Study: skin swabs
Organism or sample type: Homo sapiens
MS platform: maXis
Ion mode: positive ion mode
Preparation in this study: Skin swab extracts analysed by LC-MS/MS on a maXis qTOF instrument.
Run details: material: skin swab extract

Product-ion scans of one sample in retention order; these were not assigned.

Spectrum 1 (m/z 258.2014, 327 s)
```
76.039 [999]
95.086 [193]
96.088 [82]
109.108 [105]
149.108 [85]
149.131 [57]
154.014 [101]
155.144 [82]
161.104 [88]
175.144 [56]
183.172 [248]
185.113 [99]
240.186 [82]
256.216 [109]
256.304 [59]
```

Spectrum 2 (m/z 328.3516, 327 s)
```
113.096 [20]
128.073 [23]
139.147 [16]
153.003 [21]
205.958 [18]
226.215 [351]
227.221 [42]
235.205 [29]
249.259 [11]
252.997 [14]
275.111 [18]
285.285 [18]
295.203 [12]
299.278 [12]
309.212 [12]
309.242 [14]
326.339 [225]
328.355 [999]
```

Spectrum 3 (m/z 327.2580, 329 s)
```
128.069 [31]
226.215 [999]
227.220 [131]
299.268 [41]
327.262 [836]
```

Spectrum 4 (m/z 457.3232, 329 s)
```
95.085 [131]
187.150 [339]
189.160 [290]
201.178 [145]
219.172 [128]
237.184 [238]
238.180 [158]
247.170 [214]
249.176 [122]
375.304 [190]
393.318 [345]
411.328 [999]
412.322 [208]
421.310 [185]
429.303 [127]
439.320 [478]
440.326 [269]
457.327 [500]
```

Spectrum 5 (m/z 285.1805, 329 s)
```
82.028 [266]
85.066 [478]
137.060 [185]
151.086 [215]
165.074 [129]
177.165 [172]
187.167 [164]
208.117 [129]
225.127 [862]
225.155 [131]
226.132 [255]
243.142 [172]
266.245 [164]
267.179 [999]
267.268 [137]
268.135 [170]
268.177 [200]
285.182 [554]
```

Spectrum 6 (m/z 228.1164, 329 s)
```
135.116 [139]
145.931 [105]
146.934 [161]
151.148 [84]
163.940 [96]
169.146 [116]
191.176 [92]
210.198 [156]
226.113 [115]
228.120 [999]
```

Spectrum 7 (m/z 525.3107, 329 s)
```
121.065 [332]
128.119 [416]
147.118 [385]
177.113 [279]
187.151 [346]
192.122 [314]
210.125 [416]
221.141 [477]
280.188 [328]
321.234 [296]
393.307 [311]
412.333 [311]
457.333 [999]
475.234 [335]
482.336 [307]
507.308 [692]
523.320 [441]
523.594 [346]
```

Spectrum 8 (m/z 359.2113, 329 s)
```
90.052 [172]
196.093 [130]
226.217 [123]
231.979 [202]
282.059 [56]
288.995 [99]
297.175 [110]
298.313 [119]
315.188 [114]
319.189 [49]
331.119 [103]
342.220 [150]
355.145 [121]
357.208 [269]
359.216 [999]
```

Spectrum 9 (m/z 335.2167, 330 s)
```
121.100 [186]
135.115 [189]
141.081 [181]
202.166 [171]
225.050 [211]
228.122 [219]
231.178 [186]
237.093 [186]
253.208 [231]
260.050 [241]
289.215 [224]
290.216 [234]
293.093 [196]
317.152 [231]
318.207 [420]
333.178 [191]
333.207 [350]
335.217 [999]
```

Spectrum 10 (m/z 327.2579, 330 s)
```
169.188 [55]
217.193 [39]
226.215 [882]
226.251 [70]
227.220 [160]
235.207 [35]
236.202 [36]
239.105 [38]
245.130 [68]
263.907 [34]
293.223 [45]
299.263 [34]
307.263 [34]
310.309 [56]
311.305 [47]
325.170 [43]
325.327 [63]
327.262 [999]
```

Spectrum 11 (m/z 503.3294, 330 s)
```
109.101 [123]
163.151 [138]
187.145 [260]
189.170 [120]
191.181 [170]
205.194 [130]
219.173 [172]
260.171 [122]
381.169 [129]
393.308 [228]
394.313 [149]
411.321 [445]
439.311 [226]
440.322 [120]
457.330 [999]
458.335 [417]
459.268 [144]
465.219 [192]
```

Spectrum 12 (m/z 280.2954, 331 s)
```
95.086 [69]
127.071 [37]
135.118 [48]
163.147 [56]
220.098 [63]
221.143 [39]
234.189 [81]
260.113 [58]
261.153 [92]
261.175 [94]
263.191 [37]
264.271 [68]
280.298 [999]
```

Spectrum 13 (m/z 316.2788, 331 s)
```
99.079 [367]
109.096 [300]
144.076 [316]
145.098 [328]
149.089 [304]
150.062 [297]
161.103 [293]
172.086 [347]
189.134 [429]
209.123 [316]
244.215 [484]
245.220 [300]
252.175 [316]
261.145 [402]
271.201 [371]
281.249 [999]
297.190 [304]
316.275 [324]
```

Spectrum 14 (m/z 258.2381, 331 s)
```
76.075 [94]
76.092 [45]
109.100 [14]
183.173 [35]
184.181 [26]
211.099 [10]
240.231 [190]
241.217 [81]
242.212 [18]
242.250 [19]
258.240 [999]
```

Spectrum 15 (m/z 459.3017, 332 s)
```
163.148 [103]
187.145 [268]
189.164 [79]
201.162 [76]
213.160 [71]
215.174 [50]
221.151 [50]
247.166 [61]
285.184 [113]
353.281 [49]
369.275 [58]
377.278 [132]
395.293 [360]
396.300 [115]
397.311 [78]
441.296 [999]
442.301 [380]
459.303 [136]
```

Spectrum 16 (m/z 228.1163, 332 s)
```
100.112 [113]
226.102 [43]
228.118 [999]
```

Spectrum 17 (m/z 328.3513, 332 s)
```
127.110 [42]
138.090 [30]
175.072 [29]
176.992 [22]
206.952 [25]
211.104 [40]
231.233 [23]
236.780 [24]
237.106 [42]
239.949 [29]
250.996 [44]
286.269 [22]
289.140 [26]
295.307 [29]
304.115 [37]
326.281 [20]
326.340 [361]
328.353 [999]
```

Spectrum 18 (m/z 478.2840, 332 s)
```
89.055 [48]
130.097 [39]
153.089 [48]
157.051 [46]
167.084 [39]
191.137 [30]
199.146 [34]
203.180 [44]
261.180 [37]
267.161 [31]
285.077 [33]
306.276 [999]
307.281 [252]
319.174 [32]
395.297 [35]
417.215 [40]
441.307 [71]
```

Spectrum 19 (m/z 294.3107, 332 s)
```
141.989 [30]
149.057 [54]
175.103 [51]
211.104 [18]
229.101 [9]
247.128 [51]
253.132 [48]
271.016 [24]
271.143 [46]
275.155 [18]
277.206 [37]
277.235 [151]
292.307 [70]
294.315 [999]
```

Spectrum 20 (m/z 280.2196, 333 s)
```
109.065 [89]
128.107 [54]
186.137 [68]
191.084 [52]
191.131 [79]
197.108 [123]
219.139 [66]
240.183 [103]
262.185 [80]
263.233 [113]
277.994 [18]
280.222 [999]
```

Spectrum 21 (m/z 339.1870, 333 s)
```
126.964 [27]
193.120 [23]
245.227 [23]
259.237 [21]
261.122 [24]
274.217 [33]
276.084 [28]
291.233 [48]
295.062 [23]
299.176 [25]
301.215 [31]
305.238 [22]
320.211 [22]
321.181 [527]
321.265 [63]
322.184 [38]
322.225 [34]
339.190 [999]
```

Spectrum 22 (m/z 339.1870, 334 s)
```
127.112 [61]
162.020 [54]
175.143 [46]
195.117 [81]
257.256 [47]
277.169 [43]
280.221 [87]
299.197 [54]
303.237 [85]
317.210 [58]
320.227 [59]
321.182 [704]
321.260 [239]
322.190 [66]
322.267 [57]
323.180 [58]
337.240 [74]
339.191 [999]
```

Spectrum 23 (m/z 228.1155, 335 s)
```
140.054 [832]
142.986 [666]
145.927 [947]
147.115 [905]
159.110 [603]
185.123 [780]
192.149 [999]
204.966 [582]
207.070 [666]
209.141 [208]
```

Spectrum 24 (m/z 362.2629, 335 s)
```
113.062 [212]
133.102 [235]
161.135 [339]
209.180 [225]
226.202 [197]
253.197 [360]
257.230 [305]
271.205 [207]
299.199 [344]
303.239 [228]
317.212 [202]
317.687 [267]
321.241 [647]
325.137 [189]
327.163 [334]
344.176 [205]
345.164 [243]
362.265 [999]
```

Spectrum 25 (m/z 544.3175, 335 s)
```
133.084 [203]
167.142 [78]
188.135 [77]
191.133 [114]
197.181 [76]
206.144 [81]
228.119 [999]
229.122 [194]
321.185 [74]
321.228 [81]
322.178 [73]
322.968 [101]
337.230 [126]
339.198 [158]
461.255 [84]
496.802 [77]
509.944 [104]
511.216 [91]
```

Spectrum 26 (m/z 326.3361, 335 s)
```
91.045 [22]
240.137 [10]
248.257 [13]
266.147 [14]
267.260 [15]
269.108 [13]
290.214 [18]
306.196 [18]
308.212 [6]
310.223 [13]
312.291 [15]
324.225 [18]
324.254 [14]
326.339 [999]
```

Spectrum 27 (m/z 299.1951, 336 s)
```
91.055 [999]
129.088 [172]
131.086 [251]
173.131 [160]
185.128 [174]
185.154 [149]
197.127 [132]
211.142 [136]
212.232 [370]
253.186 [202]
255.163 [221]
255.210 [457]
257.244 [128]
266.061 [140]
277.094 [134]
297.188 [130]
297.318 [176]
299.197 [455]
```

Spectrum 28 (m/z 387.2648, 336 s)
```
98.976 [113]
147.115 [97]
154.124 [85]
175.152 [151]
195.106 [120]
205.195 [89]
213.163 [119]
288.193 [116]
305.271 [98]
306.878 [89]
308.215 [107]
337.158 [80]
355.028 [96]
358.293 [88]
369.248 [98]
385.236 [90]
385.319 [78]
387.268 [999]
```

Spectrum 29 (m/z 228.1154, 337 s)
```
95.086 [999]
137.103 [266]
145.926 [699]
175.145 [522]
```

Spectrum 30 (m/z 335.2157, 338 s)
```
126.064 [275]
145.099 [530]
151.107 [431]
155.083 [255]
156.087 [236]
159.114 [320]
165.131 [267]
185.127 [248]
201.132 [286]
207.138 [248]
213.162 [328]
225.174 [381]
260.201 [294]
271.206 [999]
289.218 [793]
317.209 [305]
318.209 [263]
335.219 [492]
```
